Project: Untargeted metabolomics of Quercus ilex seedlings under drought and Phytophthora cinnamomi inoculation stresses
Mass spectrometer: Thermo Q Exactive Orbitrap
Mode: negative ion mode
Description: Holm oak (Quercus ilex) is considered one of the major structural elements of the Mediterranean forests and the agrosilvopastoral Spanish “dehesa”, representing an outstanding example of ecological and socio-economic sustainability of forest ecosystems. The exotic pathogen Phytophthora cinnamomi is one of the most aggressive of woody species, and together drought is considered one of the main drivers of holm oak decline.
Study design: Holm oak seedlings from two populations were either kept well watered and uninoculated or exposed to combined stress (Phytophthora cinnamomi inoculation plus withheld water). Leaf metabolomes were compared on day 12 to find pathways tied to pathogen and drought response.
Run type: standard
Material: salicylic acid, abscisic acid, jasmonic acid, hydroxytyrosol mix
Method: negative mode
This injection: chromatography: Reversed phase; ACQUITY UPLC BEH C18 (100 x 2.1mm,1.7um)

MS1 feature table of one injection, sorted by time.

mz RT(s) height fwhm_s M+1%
346.9523 359 2.2e5 4 -
386.9410 359 2.0e5 5 -
423.8875 359 2.0e5 4 -
220.9765 359 2.0e5 3 -
356.9512 359 1.9e5 3 -
544.9487 359 1.7e5 3 -
194.9596 359 1.6e5 4 -
485.9091 359 1.3e5 5 -
270.9893 359 1.2e5 3 -
330.9580 359 1.0e5 3 -
230.0287 359 9.5e4 19 -
318.9533 360 3.3e5 5 -
476.9614 360 1.4e5 5 -
317.0877 360 1.4e5 6 -
220.9466 360 1.4e5 3 -
240.9439 360 1.4e5 10 -
407.8715 360 1.1e5 5 -
137.7844 360 1.1e5 4 -
482.9275 360 1.0e5 4 -
216.8537 361 8.5e4 34 -
112.4189 361 6.8e5 6 -
113.5565 361 6.6e5 8 -
402.8567 361 8.2e4 32 -
322.8624 362 8.9e4 16 -
213.0555 363 4.6e5 6 -
306.8976 363 2.6e5 41 -
507.8753 363 1.2e5 42 -
75.0087 364 4.7e5 178 -
222.9154 364 2.2e5 35 -
184.9568 364 1.9e5 28 -
331.8611 364 1.5e5 31 -
271.9291 364 1.3e5 106 -
343.9056 364 1.2e5 70 -
113.5594 364 1.1e5 7 -
91.4608 364 1.1e5 6 -
159.8937 364 8.9e4 40 -
231.8632 364 8.9e4 20 -
272.8896 364 8.8e4 27 -
160.8926 364 8.4e4 6 -
140.9859 365 3.8e5 288 -
181.9471 365 1.3e5 194 -
421.8832 365 1.2e5 40 -
199.9360 365 8.8e4 32 -
112.4194 365 1.0e6 3 -
383.8327 365 1.2e5 40 -
200.9331 365 1.0e5 23 -
97.4231 365 8.5e4 18 -
197.9631 366 1.0e6 208 -
271.0674 366 2.9e5 4 -
96.9719 366 2.7e5 11 -
257.1393 366 1.8e5 3 -
261.9392 366 1.5e5 167 -
237.9303 366 9.8e4 40 -
212.9385 366 9.0e4 38 -
102.9485 366 8.8e4 6 -
112.4183 367 6.8e5 6 -
312.8850 367 1.7e5 40 -
204.8883 367 1.1e5 71 -
334.9111 367 8.4e4 20 -
99.9256 368 5.4e5 31 -
116.9328 368 1.8e5 10 -
335.8909 368 1.0e5 14 -
148.9388 368 8.6e4 6 -
115.0397 368 8.1e4 8 -
89.0243 369 8.3e5 4 -
113.1525 369 1.6e5 7 -
269.1030 369 3.8e5 4 -
113.0012 369 1.2e5 15 -
339.9162 370 9.0e4 14 -
181.0506 370 8.8e4 8 -
113.5557 371 9.1e5 5 -
118.9266 371 6.7e5 12 -
328.8796 371 1.1e5 40 -
235.0457 371 1.0e5 18 -
112.4192 372 9.0e5 5 -
146.9659 372 1.2e5 110 -
158.9283 372 9.9e4 32 -
113.5562 373 8.9e5 13 -
261.1340 373 3.2e5 3 -
404.8741 373 1.0e5 23 -
380.8723 373 9.2e4 39 -
116.9326 373 1.7e5 6 -
112.4055 373 9.9e4 7 -
375.8777 374 1.7e5 25 -
161.9356 374 1.0e5 40 -
426.8564 374 9.4e4 19 -
193.0504 375 1.8e5 11 -
130.9836 375 1.1e5 41 -
359.8711 375 1.0e5 70 -
185.0818 375 9.6e4 14 -
253.9184 375 8.3e4 39 -
115.9961 376 1.2e5 47 -
368.8679 376 1.1e5 74 -
420.8404 376 1.1e5 40 -
257.1393 377 9.7e5 3 -
113.1534 377 1.8e5 8 -
100.9369 377 1.1e5 17 -
451.8202 377 8.9e4 32 -
257.9133 377 8.6e4 39 -
165.9602 377 1.7e5 131 -
399.8485 377 1.7e5 23 -
113.5718 377 1.1e5 11 -
156.8947 377 1.0e5 33 -
83.9306 377 9.6e4 30 -
172.9576 377 8.4e4 14 -
433.8736 378 1.1e5 41 -
230.9344 378 9.6e4 39 -
99.9256 379 6.0e5 9 -
275.0384 379 1.4e5 214 -
371.1345 379 1.1e5 53 -
394.8909 379 9.0e4 10 -
361.1054 380 1.9e5 3 -
115.0397 380 1.2e5 4 -
322.8866 380 1.2e5 40 -
394.8439 380 9.2e4 39 -
368.9067 380 8.2e4 40 -
309.1341 381 7.6e5 3 -
118.9266 381 6.7e5 13 -
331.1160 381 3.8e5 3 -
520.8584 381 1.4e5 36 -
238.8806 381 1.0e5 17 -
85.0294 381 8.8e4 62 -
288.9362 381 8.6e4 7 -
310.8802 381 8.4e4 22 -
112.4182 382 5.9e5 5 -
99.0088 382 1.9e5 319 -
442.8726 382 1.5e5 27 -
362.9021 382 1.4e5 44 -
266.9044 382 1.1e5 38 -
354.8514 382 1.5e5 63 -
104.9288 382 9.7e4 10 -
115.0034 382 9.5e4 38 -
250.8938 382 8.3e4 40 -
89.0243 383 8.6e5 11 -
113.1534 383 1.8e5 6 -
223.9509 383 1.1e5 43 -
110.9852 383 1.0e5 16 -
230.0287 383 8.7e4 7 -
246.8942 383 8.1e4 29 -
173.0454 384 4.9e5 591 -
257.1393 385 6.8e5 4 -
334.8694 385 1.5e5 71 -
464.8785 385 8.8e4 32 -
402.8567 386 1.1e5 15 -
335.8907 386 1.0e5 23 -
149.9620 386 8.5e4 13 -
420.8907 386 8.4e4 5 -
285.0743 387 1.2e5 4 -
209.0793 388 9.8e5 4 8
145.0869 388 8.8e5 5 -
277.0666 388 2.5e5 4 -
307.0561 388 1.5e5 4 -
213.0744 388 1.0e5 6 -
329.0381 388 9.5e4 3 -
322.8625 388 9.1e4 20 -
112.8491 388 8.1e4 18 -
257.1028 389 5.7e5 4 -
160.8926 389 1.1e5 28 -
110.9844 389 9.6e4 11 -
314.8822 389 8.2e4 19 -
464.8539 389 8.2e4 33 -
113.5565 390 7.5e5 22 -
181.0718 390 2.7e5 344 -
374.8849 390 2.5e5 41 -
211.9179 390 1.9e5 134 -
300.8807 390 1.4e5 28 -
162.8933 390 1.1e5 45 -
248.0797 390 9.9e4 6 -
145.9415 390 9.6e4 33 -
290.9029 390 9.1e4 11 -
99.9256 390 5.9e5 3 -
257.1393 391 5.6e5 4 -
222.9505 391 2.3e5 71 -
131.9514 391 1.1e5 57 -
314.8735 391 1.0e5 67 -
526.8250 391 8.1e4 24 -
322.9135 392 1.0e6 43 -
171.1025 392 9.0e5 6 10
446.9056 392 3.5e5 41 -
248.9467 392 1.6e5 6 -
197.9400 392 1.2e5 42 -
240.9431 392 8.3e4 14 -
150.9827 393 1.7e5 49 -
342.8727 393 1.6e5 28 -
185.0818 393 1.6e5 6 -
526.8756 393 1.3e5 39 -
207.0662 393 9.5e4 64 -
371.8495 393 9.2e4 5 -
288.9363 393 9.1e4 15 -
211.0975 394 4.9e5 3 -
390.9011 394 4.7e5 43 -
396.8907 394 2.3e5 35 -
439.8880 394 2.3e5 42 -
724.8714 394 1.1e5 27 -
297.9003 394 1.1e5 31 -
286.8639 394 8.4e4 28 -
113.0117 394 1.7e5 9 -
113.1535 394 1.6e5 4 -
300.9019 394 1.4e5 37 -
792.8590 394 1.3e5 22 -
